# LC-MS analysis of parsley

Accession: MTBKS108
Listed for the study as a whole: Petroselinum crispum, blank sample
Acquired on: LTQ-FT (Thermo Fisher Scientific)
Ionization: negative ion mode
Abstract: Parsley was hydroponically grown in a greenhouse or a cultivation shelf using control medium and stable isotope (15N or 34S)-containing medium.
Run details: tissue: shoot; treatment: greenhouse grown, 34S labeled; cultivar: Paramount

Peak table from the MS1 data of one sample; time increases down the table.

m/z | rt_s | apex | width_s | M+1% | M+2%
542.1624 | 2276 | 7.1e4 | 12 | - | -
437.2029 | 2276 | 6.0e4 | 21 | - | -
377.1820 | 2276 | 4.8e4 | 22 | - | -
581.1515 | 2276 | 3.1e4 | 18 | - | -
345.1559 | 2276 | 2.6e4 | 44 | - | -
191.0563 | 2276 | 2.5e4 | 56 | - | -
887.2083 | 2279 | 5.3e4 | 29 | - | -
405.1764 | 2279 | 4.1e4 | 16 | - | -
524.2002 | 2279 | 3.4e4 | 53 | - | -
484.2137 | 2279 | 1.6e4 | 18 | - | -
481.1932 | 2279 | 1.5e4 | 22 | - | -
579.2298 | 2284 | 7.9e4 | 19 | - | -
897.3963 | 2284 | 5.4e4 | 18 | - | -
473.1668 | 2284 | 3.7e4 | 15 | - | -
495.2091 | 2284 | 3.5e4 | 32 | - | -
311.0988 | 2284 | 3.2e4 | 16 | - | -
637.2741 | 2284 | 2.5e4 | 19 | - | -
548.1697 | 2284 | 1.2e4 | 19 | - | -
679.2112 | 2288 | 9.4e4 | 13 | - | -
607.2622 | 2288 | 6.6e4 | 17 | - | -
433.2078 | 2288 | 6.6e4 | 21 | - | -
833.3107 | 2288 | 4.8e4 | 27 | 45 | -
519.1716 | 2288 | 4.5e4 | 35 | 28 | -
391.1975 | 2288 | 4.4e4 | 17 | - | -
553.1890 | 2288 | 2.4e4 | 14 | - | -
562.2581 | 2288 | 1.3e4 | 20 | - | -
835.3215 | 2291 | 6.6e4 | 19 | - | -
861.3020 | 2291 | 5.9e4 | 12 | - | -
385.1142 | 2291 | 5.6e4 | 24 | - | -
293.0880 | 2291 | 4.1e4 | 56 | - | -
885.3544 | 2291 | 4.1e4 | 13 | - | -
175.0613 | 2291 | 3.2e4 | 24 | - | -
905.3268 | 2291 | 3.0e4 | 27 | - | -
1028.4694 | 2291 | 2.4e4 | 28 | - | -
402.0870 | 2291 | 2.4e4 | 16 | - | -
955.4446 | 2291 | 2.3e4 | 21 | - | -
565.1723 | 2291 | 2.2e4 | 20 | - | -
582.2420 | 2291 | 2.1e4 | 24 | - | -
729.2588 | 2294 | 6.8e4 | 16 | - | -
577.2144 | 2294 | 6.7e4 | 19 | - | -
889.2958 | 2294 | 5.6e4 | 16 | - | -
1311.5093 | 2294 | 1.7e4 | 12 | - | -
803.2967 | 2296 | 1.3e5 | 16 | - | -
907.3407 | 2296 | 1.1e5 | 22 | 44 | -
437.1218 | 2296 | 9.5e4 | 22 | 22 | 42
464.1413 | 2296 | 8.3e4 | 19 | 27 | -
1251.4472 | 2296 | 6.7e4 | 12 | - | -
875.3583 | 2296 | 4.5e4 | 16 | 88 | -
856.2108 | 2296 | 3.9e4 | 16 | - | -
787.2661 | 2296 | 3.6e4 | 12 | - | -
499.1206 | 2296 | 3.5e4 | 22 | - | -
233.0667 | 2296 | 2.8e4 | 19 | - | -
555.2251 | 2296 | 2.2e4 | 24 | - | -
805.3189 | 2296 | 2.1e4 | 16 | - | -
401.0715 | 2296 | 1.2e4 | 27 | - | -
481.2652 | 2300 | 8.8e4 | 23 | - | -
355.1036 | 2300 | 7.9e4 | 23 | - | -
579.2657 | 2300 | 3.4e4 | 14 | - | -
363.1654 | 2300 | 2.8e4 | 31 | - | -
884.4256 | 2300 | 2.6e4 | 16 | - | -
756.2530 | 2303 | 1.1e5 | 14 | - | -
354.1018 | 2303 | 8.9e4 | 14 | - | -
613.2346 | 2303 | 8.7e4 | 17 | - | -
371.1712 | 2303 | 4.4e4 | 21 | - | -
569.2441 | 2303 | 3.2e4 | 20 | - | -
623.1622 | 2303 | 3.2e4 | 18 | - | -
356.0972 | 2306 | 1.3e5 | 14 | - | -
489.1020 | 2306 | 1.1e5 | 11 | - | -
1215.3968 | 2306 | 1.1e5 | 14 | - | -
1233.3522 | 2306 | 1.1e5 | 23 | - | -
1157.3468 | 2306 | 9.1e4 | 18 | 55 | -
820.3273 | 2306 | 6.7e4 | 14 | - | -
531.1120 | 2306 | 3.2e4 | 14 | - | -
971.4568 | 2306 | 2.0e4 | 23 | - | -
525.2879 | 2306 | 1.2e4 | 19 | - | -
335.1351 | 2310 | 1.2e5 | 22 | - | -
559.1680 | 2310 | 8.2e4 | 14 | 23 | -
853.3733 | 2310 | 6.4e4 | 12 | - | -
799.3596 | 2310 | 6.4e4 | 19 | - | -
874.3388 | 2310 | 6.3e4 | 16 | - | -
1137.3843 | 2310 | 3.9e4 | 12 | - | -
825.3232 | 2310 | 1.8e4 | 23 | - | -
881.3268 | 2314 | 9.7e4 | 12 | - | -
1021.2462 | 2314 | 8.8e4 | 26 | - | -
953.4248 | 2314 | 4.7e4 | 16 | - | -
553.2113 | 2314 | 3.7e4 | 16 | - | -
1025.4340 | 2314 | 2.6e4 | 30 | - | -
331.1762 | 2314 | 2.0e4 | 12 | - | -
727.2437 | 2319 | 1.2e5 | 19 | 36 | -
517.1571 | 2319 | 1.0e5 | 20 | 17 | -
465.1628 | 2319 | 9.6e4 | 20 | - | -
391.1981 | 2319 | 5.6e4 | 16 | - | -
951.2748 | 2319 | 5.3e4 | 12 | - | -
609.1523 | 2319 | 3.1e4 | 19 | - | -
919.2995 | 2319 | 2.4e4 | 23 | - | -
1025.4567 | 2319 | 2.0e4 | 39 | - | -
901.3954 | 2319 | 1.9e4 | 26 | - | -
524.2124 | 2319 | 1.5e4 | 30 | - | -
361.0964 | 2323 | 1.3e5 | 26 | 18 | -
689.1931 | 2323 | 1.2e5 | 18 | 29 | -
761.2879 | 2323 | 9.2e4 | 15 | - | -
687.1966 | 2323 | 7.0e4 | 14 | - | -
817.2748 | 2323 | 5.8e4 | 15 | - | -
491.1797 | 2323 | 4.0e4 | 26 | - | -
435.1886 | 2323 | 3.7e4 | 44 | - | -
393.1768 | 2323 | 3.6e4 | 23 | - | -
661.2339 | 2323 | 3.4e4 | 36 | - | -
287.0399 | 2323 | 3.2e4 | 22 | - | -
477.1991 | 2323 | 3.2e4 | 22 | - | -
437.1667 | 2326 | 1.3e5 | 14 | - | -
763.2612 | 2326 | 1.1e5 | 14 | - | -
833.3075 | 2326 | 1.0e5 | 22 | 42 | -
501.1616 | 2326 | 5.7e4 | 14 | - | -
831.2952 | 2326 | 4.6e4 | 18 | - | -
613.1395 | 2326 | 3.5e4 | 14 | - | -
559.2043 | 2326 | 2.3e4 | 19 | - | -
381.1754 | 2326 | 2.2e4 | 26 | - | -
449.2016 | 2326 | 1.2e4 | 30 | - | -
655.2614 | 2329 | 8.2e4 | 22 | 33 | -
671.2544 | 2329 | 4.0e4 | 19 | - | -
552.1402 | 2329 | 3.8e4 | 14 | - | -
1234.3604 | 2329 | 2.9e4 | 28 | - | -
821.3096 | 2329 | 2.4e4 | 14 | - | -
376.1680 | 2329 | 1.7e4 | 59 | - | -
161.0457 | 2329 | 1.6e4 | 66 | - | -
561.1243 | 2333 | 8.9e4 | 20 | - | -
383.1927 | 2333 | 7.9e4 | 15 | - | -
477.1034 | 2333 | 6.9e4 | 20 | - | -
1189.3783 | 2333 | 5.4e4 | 22 | - | -
823.1324 | 2333 | 4.6e4 | 24 | - | -
399.1299 | 2333 | 4.5e4 | 20 | - | -
495.2082 | 2333 | 4.4e4 | 19 | - | -
1233.3766 | 2333 | 4.3e4 | 25 | - | -
1169.2710 | 2333 | 4.2e4 | 15 | - | -
1190.3962 | 2333 | 3.4e4 | 27 | - | -
476.0966 | 2333 | 2.5e4 | 12 | - | -
724.9151 | 2333 | 1.8e4 | 15 | - | -
225.0619 | 2333 | 1.6e4 | 19 | - | -
503.1058 | 2333 | 1.4e4 | 23 | - | -
1159.3346 | 2336 | 1.4e5 | 12 | 43 | -
389.1822 | 2336 | 7.2e4 | 21 | - | -
1232.3669 | 2336 | 1.9e4 | 33 | - | -
1165.3775 | 2341 | 1.2e5 | 17 | 55 | -
713.3008 | 2341 | 1.2e5 | 17 | 32 | -
375.1650 | 2341 | 7.9e4 | 61 | - | -
563.1630 | 2341 | 4.3e4 | 21 | - | -
581.2076 | 2341 | 4.0e4 | 21 | - | -
1161.3718 | 2341 | 3.7e4 | 21 | - | -
557.1882 | 2341 | 3.0e4 | 21 | - | -
567.1953 | 2341 | 2.7e4 | 21 | - | -
535.2027 | 2341 | 2.3e4 | 32 | - | -
699.2491 | 2346 | 1.2e5 | 18 | - | -
593.1527 | 2346 | 6.2e4 | 35 | 23 | 17
431.1199 | 2346 | 5.1e4 | 23 | - | -
711.2772 | 2346 | 4.0e4 | 18 | - | -
419.1022 | 2346 | 3.9e4 | 18 | - | -
607.2611 | 2346 | 2.3e4 | 44 | - | -
285.0448 | 2346 | 2.2e4 | 44 | - | -
619.1885 | 2350 | 1.3e5 | 18 | 29 | -
385.1147 | 2350 | 6.8e4 | 18 | - | -
525.2189 | 2350 | 2.6e4 | 33 | - | -
639.1566 | 2354 | 9.3e4 | 19 | 38 | -
665.1925 | 2354 | 6.2e4 | 19 | - | -
521.1892 | 2354 | 3.5e4 | 28 | - | -
437.2029 | 2354 | 3.1e4 | 28 | - | -
671.2748 | 2354 | 2.4e4 | 19 | - | -
275.1133 | 2354 | 1.9e4 | 36 | - | -
609.2796 | 2354 | 1.4e4 | 77 | - | -
973.4589 | 2354 | 1.2e4 | 28 | - | -
565.2504 | 2359 | 1.3e5 | 28 | 32 | -
335.1352 | 2359 | 1.1e5 | 23 | 15 | -
503.1769 | 2359 | 9.9e4 | 32 | 24 | -
551.1763 | 2359 | 9.2e4 | 19 | 25 | -
519.2439 | 2359 | 6.4e4 | 28 | 31 | -
361.1507 | 2359 | 5.7e4 | 33 | 10 | -
489.1632 | 2359 | 5.2e4 | 19 | - | -
517.1563 | 2359 | 3.8e4 | 31 | - | -
495.1137 | 2359 | 2.7e4 | 27 | - | -
287.0566 | 2359 | 2.3e4 | 23 | - | -
589.1759 | 2359 | 1.9e4 | 23 | - | -
481.1929 | 2359 | 1.7e4 | 22 | - | -
315.1088 | 2359 | 1.5e4 | 19 | - | -
843.3444 | 2359 | 1.2e4 | 23 | - | -
791.3332 | 2364 | 6.6e4 | 22 | - | -
341.1241 | 2364 | 4.9e4 | 28 | - | -
325.1327 | 2364 | 4.4e4 | 19 | - | -
495.2124 | 2364 | 2.5e4 | 27 | - | -
387.2027 | 2364 | 1.4e4 | 22 | - | -
561.2215 | 2364 | 1.3e4 | 22 | - | -
655.2250 | 2369 | 1.3e5 | 12 | - | -
715.3171 | 2369 | 9.9e4 | 18 | - | -
563.2353 | 2369 | 9.3e4 | 27 | 24 | -
789.3144 | 2369 | 7.0e4 | 21 | 32 | -
483.2093 | 2369 | 3.6e4 | 34 | - | -
1053.2617 | 2369 | 2.5e4 | 16 | - | -
681.2950 | 2369 | 2.4e4 | 27 | - | -
459.1509 | 2369 | 1.3e4 | 18 | - | -
564.1663 | 2369 | 1.2e4 | 37 | - | -
305.1066 | 2373 | 8.8e4 | 27 | - | -
835.3213 | 2373 | 8.7e4 | 16 | 41 | -
